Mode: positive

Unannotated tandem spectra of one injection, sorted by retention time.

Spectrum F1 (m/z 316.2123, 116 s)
**top, over 50%** 316.2138
**high, 15 to 50%** 194.0564 185.0818 102.0912 263.0895
**mid, 4 to 15%** 268.0709 205.1148 84.0799 103.0909 191.0314 209.0810 153.0198 149.0535 111.0730 228.0874 155.0633 163.0769 249.0870 252.0763 178.0794 299.1156 167.0673

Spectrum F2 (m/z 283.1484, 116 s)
**top, over 50%** 283.1526
**high, 15 to 50%** 281.1360 139.0702
**mid, 4 to 15%** 281.0880 189.0891 247.1382 85.1011 172.1225 131.0859 248.1072 265.1045 143.0250 209.0826 209.1176 152.0527 233.1254 120.0611 134.0712 137.0425 157.0520 189.0614 193.0961

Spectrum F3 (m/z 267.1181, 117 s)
**top, over 50%** 267.1191
**mid, 4 to 15%** 218.0359 183.1123 163.0742 189.1203 221.0334 119.0543 246.0112 95.0468 109.0229 207.1261 241.0942 185.0996 226.0715 249.1205 251.0734 206.0581 128.0611 259.0674 197.0839 120.0564 159.0973

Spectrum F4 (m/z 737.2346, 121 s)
**top, over 50%** 498.1489 498.6505
**high, 15 to 50%** 499.1520 185.0811
**mid, 4 to 15%** 517.1219 351.1031 518.1306 268.0769 259.0625 403.0881
**low, up to 4%** 501.1284 699.9301 283.0445 737.2243 295.0524 535.1335 248.0538 500.1253 219.0179 372.1385 314.1279 325.0845

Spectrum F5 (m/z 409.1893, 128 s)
**top, over 50%** 409.1906
**high, 15 to 50%** 391.1943
**mid, 4 to 15%** 407.1920 209.0784 392.1856 223.0978
**low, up to 4%** 278.1604 225.1050 261.0648 322.1532 233.0912 221.0773 368.2313 241.0196 265.1372 254.0952 328.0879 85.0252 201.0399 388.0395 180.0941 183.0815

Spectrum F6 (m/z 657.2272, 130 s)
**top, over 50%** 271.0322
**high, 15 to 50%** 156.0115
**mid, 4 to 15%** 272.0361 273.0276 207.1366
**low, up to 4%** 269.1332 409.1855 108.0432 423.2586 149.0948 157.0107 410.1841 225.1499 123.0824 189.1275 193.1176 151.0767 171.1170 198.1207 177.0982 563.1087 209.1154

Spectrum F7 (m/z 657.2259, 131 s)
**top, over 50%** 271.0324
**high, 15 to 50%** 156.0120
**mid, 4 to 15%** 272.0344 273.0298
**low, up to 4%** 270.9908 207.1409 409.1803 81.0322 157.0153 158.0102 269.1337 410.1791 163.1197 225.1518 123.0789 203.0561

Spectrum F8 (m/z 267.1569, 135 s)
**top, over 50%** 267.1603
**mid, 4 to 15%** 233.1244 250.1563 249.1135 194.0978 187.0729 209.1175 176.0722 167.1125 189.1367 128.0635 162.0868 224.0969 248.1018 187.0978 223.0619 250.1184 89.0564 103.0726 218.1324 238.1099 251.1037

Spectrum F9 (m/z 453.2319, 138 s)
**top, over 50%** 453.2285
**high, 15 to 50%** 435.2167 451.2164
**mid, 4 to 15%** 249.1122 265.1440 436.2265 221.0792 437.2036 283.1726 451.1725 163.1505 210.0883 225.1160 252.1322 322.1849
**low, up to 4%** 329.0771 98.9736 267.1244 276.1635 197.0653 237.0715 242.0416

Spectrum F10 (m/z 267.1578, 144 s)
**top, over 50%** 267.1557
**mid, 4 to 15%** 159.0812
**low, up to 4%** 249.1481 248.1419 189.1239 181.0842 157.0972 265.1327 231.1418 136.0880 151.0488 209.1201 145.1018 207.1405 153.0496 190.0801 250.1091 265.1064 251.1211 119.0868 174.1028 181.0493

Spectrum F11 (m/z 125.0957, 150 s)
**top, over 50%** 125.0939
**mid, 4 to 15%** 81.0703 97.0995 108.0912 107.0853 83.0440 97.0646 79.0492

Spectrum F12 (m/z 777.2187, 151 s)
**top, over 50%** 285.0205
**high, 15 to 50%** 156.0110 287.0181
**mid, 4 to 15%** 286.0232 157.0144
**low, up to 4%** 288.0211 289.0175 108.0427 158.0071 331.1564 137.0707 475.2143 533.1670 155.0837 259.1203 445.1635 408.0906 708.4202 220.1365

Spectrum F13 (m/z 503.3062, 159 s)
**top, over 50%** 133.0854 89.0595 503.3095
**high, 15 to 50%** 177.1134 221.1372
**mid, 4 to 15%** 500.1952 87.0427 459.2938 501.2032 327.2009 134.0880 283.1808 353.2198 131.0723 219.1320 415.2595 397.2366 177.1901 265.1342 243.1558 485.2396 501.3000

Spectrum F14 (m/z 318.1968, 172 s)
**top, over 50%** 133.0867 89.0591 167.0311
**high, 15 to 50%** 177.1142 283.1543 155.0987 102.0696 146.0938 80.0546 124.0793 90.0625
**mid, 4 to 15%** 165.0135 99.0413 221.1418 267.0893 111.0784 168.0356 168.1082 164.1022 180.0765 249.0652 297.1067

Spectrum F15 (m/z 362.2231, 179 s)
**top, over 50%** 133.0850 89.0591
**high, 15 to 50%** 155.1013 102.0672 177.1112 124.0807
**mid, 4 to 15%** 221.1375 199.1242 80.0534 111.0741 178.1217 168.1054 142.0891 291.1974 146.0945 181.0440 327.2007 164.1052
**low, up to 4%** 125.0964 219.0977 131.0691 113.0592

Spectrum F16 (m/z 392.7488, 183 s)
**top, over 50%** 133.0864 89.0587 177.1136
**high, 15 to 50%** 262.1548 144.0748 155.0996 391.2110 221.1382 124.0806 384.2354
**mid, 4 to 15%** 391.1701 188.1026 210.1185 134.0886 263.1585 199.1221 243.1501 175.0936 102.0758 234.1013 107.0507 80.0517

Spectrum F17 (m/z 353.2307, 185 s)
**top, over 50%** 353.2295
**high, 15 to 50%** 351.1850 351.2141
**mid, 4 to 15%** 335.2153 221.1374 336.2202 99.0420 111.0712 197.1346 279.1552 315.1886 295.1554 317.1667
**low, up to 4%** 201.7631 319.1908 101.0493 335.1782 155.1004 199.1227 227.1383 141.0935 163.0955

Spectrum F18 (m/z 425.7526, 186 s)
**top, over 50%** 89.0586 133.0851 166.0894
**high, 15 to 50%** 188.1032 417.2377 144.0757 177.1131 423.2324 221.1383 417.7398 423.1950 210.1127 232.1286 414.7603 102.0674
**mid, 4 to 15%** 87.0446 254.1446 407.2083 155.1006 225.1134 243.1527 395.2225

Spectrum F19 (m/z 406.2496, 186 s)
**top, over 50%** 133.0854 89.0594
**high, 15 to 50%** 177.1122 155.0986 221.1389 124.0801 102.0673 80.0534 199.1265
**mid, 4 to 15%** 265.1653 111.0747 146.0935 243.1472 164.1033 168.1081
**low, up to 4%** 87.0423 167.0735 107.0698 191.0724 142.0904 173.1082 178.1188

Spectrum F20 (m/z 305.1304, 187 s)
**top, over 50%** 305.1296
**high, 15 to 50%** 211.0859
**mid, 4 to 15%** 196.0626 212.0902 267.1947 290.1037 262.1129 184.0711
**low, up to 4%** 179.0662 163.1120 180.0690 170.0589 97.0664 291.0947 268.2063 197.0741 249.1750 261.0964 285.1936 137.0974 263.0864 153.0683

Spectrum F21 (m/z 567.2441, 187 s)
**top, over 50%** 181.0495
**high, 15 to 50%** 343.1042 207.1392
**mid, 4 to 15%** 199.0611 182.0544 189.1295 344.1066 325.0995 155.0700
**low, up to 4%** 565.3026 208.1409 200.0655 351.1796 151.0771 565.2413 549.2245 179.1407 323.1522 183.0603 279.1551 233.1207 174.1035

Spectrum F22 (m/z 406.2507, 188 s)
**top, over 50%** 133.0852 89.0598 177.1129
**high, 15 to 50%** 102.0685 221.1388 199.1229 387.1486 155.1020
**mid, 4 to 15%** 247.0946 87.0427 178.1156 125.0586 179.1003 391.2117 371.2097 326.6750 227.1291 233.0889 324.6624 371.2470 184.0593 229.1571

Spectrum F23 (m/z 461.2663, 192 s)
**top, over 50%** 133.0850 89.0589 177.1118
**high, 15 to 50%** 166.0906 188.1041 155.0995 210.1160 243.1517 124.0798 221.1420
**mid, 4 to 15%** 144.0771 199.1224 102.0662 232.1304 450.2749 175.0990 80.0546 131.0686 178.1156 159.0998 249.1472 222.1471

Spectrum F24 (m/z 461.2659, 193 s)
**top, over 50%** 133.0853 89.0586 177.1132 221.1378
**high, 15 to 50%** 166.0887 188.1041 134.0880 199.1257 124.0789 144.0751
**mid, 4 to 15%** 80.0536 243.1511 155.0979 210.1238 265.1618 232.1245 450.2696 445.2514 232.1446 401.2475 85.0638 175.0992

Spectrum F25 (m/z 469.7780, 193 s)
**top, over 50%** 467.2568 133.0851 89.0581 461.2701
**high, 15 to 50%** 188.1056 450.2721 166.0893 210.1176 468.2635 177.1095 461.7643 221.1359 177.0944 144.0787 155.1010
**mid, 4 to 15%** 87.0439 232.1356 254.1426 265.1561 276.1560 146.0940 179.1074

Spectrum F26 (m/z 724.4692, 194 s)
**top, over 50%** 724.4709
**high, 15 to 50%** 133.0846 367.2076 181.0490 89.0582
**mid, 4 to 15%** 707.4385 379.2057 351.2169 708.4520 251.1287 721.3607 87.0446 185.0647 177.1121 377.1606 387.1678 139.0719 299.1330 380.1061 399.1406 487.1810 381.1839

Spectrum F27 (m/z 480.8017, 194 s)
**top, over 50%** 133.0853 89.0586 177.1130
**high, 15 to 50%** 221.1393 479.2478 210.1166 166.0897 188.1054 199.1257 144.0775
**mid, 4 to 15%** 472.7896 87.0428 155.1012 134.0880 478.2526 232.1220 243.1505 178.1145 472.2885 173.0947 353.2077 397.2509

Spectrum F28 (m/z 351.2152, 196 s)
**top, over 50%** 351.2144
**high, 15 to 50%** 349.1984
**mid, 4 to 15%** 333.2050 235.0928 349.1589
**low, up to 4%** 315.1783 293.1307 109.0628 263.0910 133.0980 251.1333 165.0906 293.1694 115.0558 349.1292 119.0877 141.0985 230.1315 250.1626 291.1509 111.0425 317.0838

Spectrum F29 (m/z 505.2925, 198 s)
**top, over 50%** 133.0850 89.0589 177.1126
**high, 15 to 50%** 188.1031 166.0914 232.1298 210.1157 87.0427 221.1369 144.0783 155.1001
**mid, 4 to 15%** 111.0734 211.1703 254.1425 80.0530 199.1256 189.1281 102.0635 265.1676 143.1098 503.2355 251.1293

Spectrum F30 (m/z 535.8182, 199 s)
**top, over 50%** 133.0839 527.3041 535.8139 89.0587 527.8167 232.1256 210.1169
**high, 15 to 50%** 177.1131 188.0996 166.0915 144.0809 298.1663 254.1424 525.3271 524.8329 528.3095 276.1555 298.6730 533.2620 533.8312 222.1420
**mid, 4 to 15%** 533.3317

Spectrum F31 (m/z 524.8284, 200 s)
**top, over 50%** 89.0586 133.0869 177.1109
**high, 15 to 50%** 188.1031 221.1378 232.1276 199.1232 166.0914 523.2769 155.0981 210.1187
**mid, 4 to 15%** 144.0794 516.8238 181.0515 102.0672 523.2057 254.1433 243.1534 287.1794 494.2751 522.2660 325.0947

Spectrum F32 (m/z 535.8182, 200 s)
**top, over 50%** 89.0587 133.0844 177.1121 527.3063 527.8121
**high, 15 to 50%** 232.1292 210.1180 166.0878 188.1036 221.1416 524.8264 199.1214 276.1606 254.1433 144.0764 251.0807 533.2238 80.0543 184.0741 533.3466 525.3292 397.2380

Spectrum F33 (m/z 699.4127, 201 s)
**top, over 50%** 699.4158
**mid, 4 to 15%** 181.0515 697.2449 697.3990
**low, up to 4%** 184.0705 407.1991 367.2142 696.4044 391.2028 133.0872 343.1008 439.1836 219.1017 696.4625 349.2095 351.2239 357.1508 251.1255 325.0983 153.0926 365.1690 688.3788

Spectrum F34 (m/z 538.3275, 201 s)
**top, over 50%** 133.0850 89.0592 177.1123
**high, 15 to 50%** 155.0999 221.1383 199.1256 243.1484 265.1640
**mid, 4 to 15%** 134.0900 80.0527 102.0681 535.2883 536.3046 535.7995 87.0428 188.1050 117.0899 527.2995 219.1250 146.0928 124.0787 178.1157

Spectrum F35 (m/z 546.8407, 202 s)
**top, over 50%** 89.0600 133.0851 177.1131
**high, 15 to 50%** 87.0416 243.1519 221.1390 210.1162 155.1021 254.1431 144.0752 166.0903 188.1031 199.1250 545.2859 276.1573 265.1692
**mid, 4 to 15%** 545.2077 546.8344 102.0667 134.0907 282.1141 320.1870

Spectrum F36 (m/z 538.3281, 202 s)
**top, over 50%** 89.0589 133.0852 177.1122
**high, 15 to 50%** 221.1389 199.1232 155.1013 102.0649 124.0814 243.1514
**mid, 4 to 15%** 535.3227 265.1664 146.0940 87.0442 175.0949 80.0531 535.2517 536.2982 287.1866 168.1039 219.1152 283.1165 345.1695

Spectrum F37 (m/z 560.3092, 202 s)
**top, over 50%** 560.3103
**high, 15 to 50%** 549.3176 557.8295
**mid, 4 to 15%** 557.3043 133.0846 89.0579 210.1161 558.3301 177.1127 254.1420 549.8145 166.0912 151.0374 221.1381
**low, up to 4%** 276.1547 199.1266 87.0424 144.0761 175.9600 521.2672 265.1644 471.1371

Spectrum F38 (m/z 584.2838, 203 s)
**top, over 50%** 582.3220
**high, 15 to 50%** 184.0736 584.2825
**mid, 4 to 15%** 581.3486 181.0516
**low, up to 4%** 185.0755 133.0863 581.2864 125.0000 343.1022 358.1495 341.2158 177.1075 155.1008 86.0959 582.4212 262.1324 366.1122 177.0620 455.1824 568.8026 149.0598

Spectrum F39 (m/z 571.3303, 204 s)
**top, over 50%** 184.0738
**high, 15 to 50%** 89.0585 133.0849
**mid, 4 to 15%** 177.1114 144.0755 210.1176 188.1053 221.1404 254.1442 125.0001 87.0431 568.3019 265.1622 166.0923 569.3189 569.2769 276.1569 131.0697 309.1872 243.1532 232.1310
**low, up to 4%** 287.1793

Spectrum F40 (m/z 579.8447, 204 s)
**top, over 50%** 579.8415 133.0858 89.0583 184.0757 571.8332
**high, 15 to 50%** 571.3239 254.1453 166.0903 177.1109 568.8508 577.3599 188.1031 144.0770 577.8674 221.1381 232.1308 569.3524 87.0425 339.1245 351.1754
**mid, 4 to 15%** 276.1573 199.1208

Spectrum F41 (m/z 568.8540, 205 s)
**top, over 50%** 184.0724
**high, 15 to 50%** 133.0843 177.1123
**mid, 4 to 15%** 567.3129 89.0596 567.2744 566.3015 166.0887 254.1429 124.9999 221.1404 210.1149 144.0743 232.1317
**low, up to 4%** 309.1996 199.1233 185.0744 134.0896 327.1361 155.0960 295.6909 276.1719

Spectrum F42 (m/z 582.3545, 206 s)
**top, over 50%** 133.0854 177.1113 89.0588 221.1377
**high, 15 to 50%** 199.1254 155.0983 243.1542
**mid, 4 to 15%** 124.0798 265.1646 184.0729 164.1038 87.0416 580.3008 579.2798 134.0890 580.3423 309.1888 90.0643 80.0518 287.1815 117.0907 579.8486

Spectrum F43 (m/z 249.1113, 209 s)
**top, over 50%** 249.1082
**high, 15 to 50%** 107.0892
**mid, 4 to 15%** 135.0834 190.0660 171.1156 142.0565 152.0194 130.0790 231.1235 139.9695 202.0670 209.1010 158.0585 218.0394 209.0768 200.0181 161.0984 239.1172 121.0641 81.0306 116.0633 175.1462

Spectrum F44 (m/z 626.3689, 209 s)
**top, over 50%** 623.0318
**high, 15 to 50%** 624.0345
**mid, 4 to 15%** 89.0595 133.0846 177.1117 184.0737 623.3416 221.1385 265.1641 541.0076 622.0217 559.0199 155.0974 623.8685 624.3771 243.1515 331.9564 624.3088
**low, up to 4%** 245.9379 247.9392 478.9863 394.9773

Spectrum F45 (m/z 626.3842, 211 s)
**top, over 50%** 623.0311
**high, 15 to 50%** 624.0309
**mid, 4 to 15%** 541.0069 184.0745 177.1132 89.0588 199.1257 133.0864 559.0271 622.0300 247.9326 265.1601 478.9907 289.9440 245.9390 393.9670
**low, up to 4%** 351.9688 246.9261 414.9753 623.3096 269.9366 476.9958

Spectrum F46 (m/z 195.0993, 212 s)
**top, over 50%** 195.1003
**high, 15 to 50%** 163.0355 135.0478
**mid, 4 to 15%** 184.0762 177.1233 95.0850 173.0866 135.1141 183.0673 97.0624 93.0659 133.0103 133.0312 135.0842 176.9955 151.0290 159.1202 179.1070 164.0463

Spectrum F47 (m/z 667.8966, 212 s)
**top, over 50%** 667.8896 133.0843 659.3807 89.0585 659.8805
**high, 15 to 50%** 665.9279 665.4245 254.1438 221.1392 657.4141 177.1101 665.3666 337.2037 660.3812 151.1090 166.0549 409.2108 666.3281 385.2155 333.1900 184.0755 435.2264

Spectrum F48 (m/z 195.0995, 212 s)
**top, over 50%** 195.1022
**high, 15 to 50%** 163.0358
**mid, 4 to 15%** 170.9392 111.0826 133.0961 95.0815 112.0716 123.0934 131.0820 184.0369 160.0747 84.9614 135.1118 161.0811 179.0708 116.9676 121.0669 121.1010 109.0919 79.0548 148.0740

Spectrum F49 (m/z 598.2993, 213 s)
**top, over 50%** 598.2996 184.0738
**high, 15 to 50%** 595.3600
**mid, 4 to 15%** 596.3605 596.3240 185.0777 124.9994
**low, up to 4%** 133.0834 177.1051 428.2068 86.0963 186.0641 280.6878 596.2515 429.2245 319.1299 595.1930 414.1624 175.0917 445.1954 89.0577 211.0905

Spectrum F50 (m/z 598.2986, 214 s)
**top, over 50%** 598.2989 184.0734
**high, 15 to 50%** 595.3593
**mid, 4 to 15%** 185.0758 596.3558 596.3140
**low, up to 4%** 125.0011 86.0936 351.2138 596.7885 580.3598 389.2307 135.0738 422.2278 580.2939 259.1391 512.7108 299.1107

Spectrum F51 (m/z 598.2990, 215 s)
**top, over 50%** 184.0731 598.2981
**high, 15 to 50%** 595.3656
**mid, 4 to 15%** 185.0781 596.3660
**low, up to 4%** 596.3129 199.1260 141.0948 125.0019 166.0935 415.2397 419.2477 121.0322 596.2653 477.1945 209.0779 167.0940 253.0997 365.1786 514.2364 577.3571 80.0538

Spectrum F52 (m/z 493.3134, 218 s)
**top, over 50%** 89.0589 133.0856 177.1119 155.0991
**high, 15 to 50%** 491.2565 102.0690 221.1385 124.0810 80.0546 146.0945 199.1270
**mid, 4 to 15%** 490.2692 215.1301 188.1025 210.1137 479.2586 168.1068 473.2385 111.0723 103.0720 243.1542 490.7736

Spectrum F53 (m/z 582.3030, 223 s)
**top, over 50%** 582.3056 184.0734
**high, 15 to 50%** 579.3581
**mid, 4 to 15%** 177.1138 579.2823 580.3472 578.8185 351.2065 185.0793 89.0576 578.8494 124.0834 298.1723 237.0728 349.7107 125.0016 489.3088 135.0801 223.0953 125.0934 235.1668
**low, up to 4%** 133.0849

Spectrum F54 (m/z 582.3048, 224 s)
**top, over 50%** 184.0727 582.3016
**high, 15 to 50%** 579.3431 89.0596
**mid, 4 to 15%** 133.0849 185.0764 221.1413 155.1000 429.1716 579.8395 580.3151 87.0427 391.2048 80.0546 563.3524 124.9981 354.1651 177.1120 215.1366 355.1862 162.1078 254.1442

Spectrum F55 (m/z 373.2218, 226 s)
**top, over 50%** 373.2191
**mid, 4 to 15%** 371.1521 335.2396 371.2057 337.2052 355.2109 143.1098 133.0845 119.0892 211.1762 99.0449 189.1054 257.1641 95.0837 79.0537 83.0846 153.0919 309.2124 175.0973 125.0946 157.0849 173.0875

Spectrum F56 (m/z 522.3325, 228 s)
**top, over 50%** 519.3125 520.2935 133.0841
**high, 15 to 50%** 153.0998 520.3317 177.1127 87.0431 89.0576 221.1384 347.1889 265.1653 81.0718 519.2173 519.7994 197.0135 519.2412 503.3139 169.1151 99.0427 235.1547 520.2461 438.3263

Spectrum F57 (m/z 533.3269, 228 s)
**top, over 50%** 89.0577 531.2543 133.0820 530.2814 87.0438 531.2982 195.1263 195.1039 80.0518
**high, 15 to 50%** 209.1167 477.2881 235.1592 177.1115 180.1080 515.3027 481.2763 166.0883 479.3188 411.1562 164.0738 263.1588 480.3307

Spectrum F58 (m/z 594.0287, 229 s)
**top, over 50%** 177.1134 89.0583 591.3199 592.3187
**high, 15 to 50%** 133.0856 124.0813 199.1261 221.1387 168.1083 184.0702 121.1030 146.0937 267.1590 167.0690 433.3110 592.3602 155.0955 335.1882 577.3307 574.3309 153.0936 349.2020

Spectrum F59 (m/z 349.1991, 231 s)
**top, over 50%** 349.1998
**mid, 4 to 15%** 347.1844 101.0573 347.1464
**low, up to 4%** 131.0914 331.1948 163.1090 333.1954 143.0836 221.1529 139.0761 167.1055 163.0756 217.1136 337.3798 257.1904 269.1882 195.0505 198.0723 289.1566 344.1880 165.0926

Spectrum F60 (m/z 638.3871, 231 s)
**top, over 50%** 133.0858 636.3154 199.1266 635.3497
**high, 15 to 50%** 184.0714 177.1126 636.3665 265.1704 221.1393 155.0954 89.0583 146.0938 117.0945 179.1102 102.0670 309.1842 467.2355 243.1546 124.0881
**mid, 4 to 15%** 129.0837 151.0742 555.3108
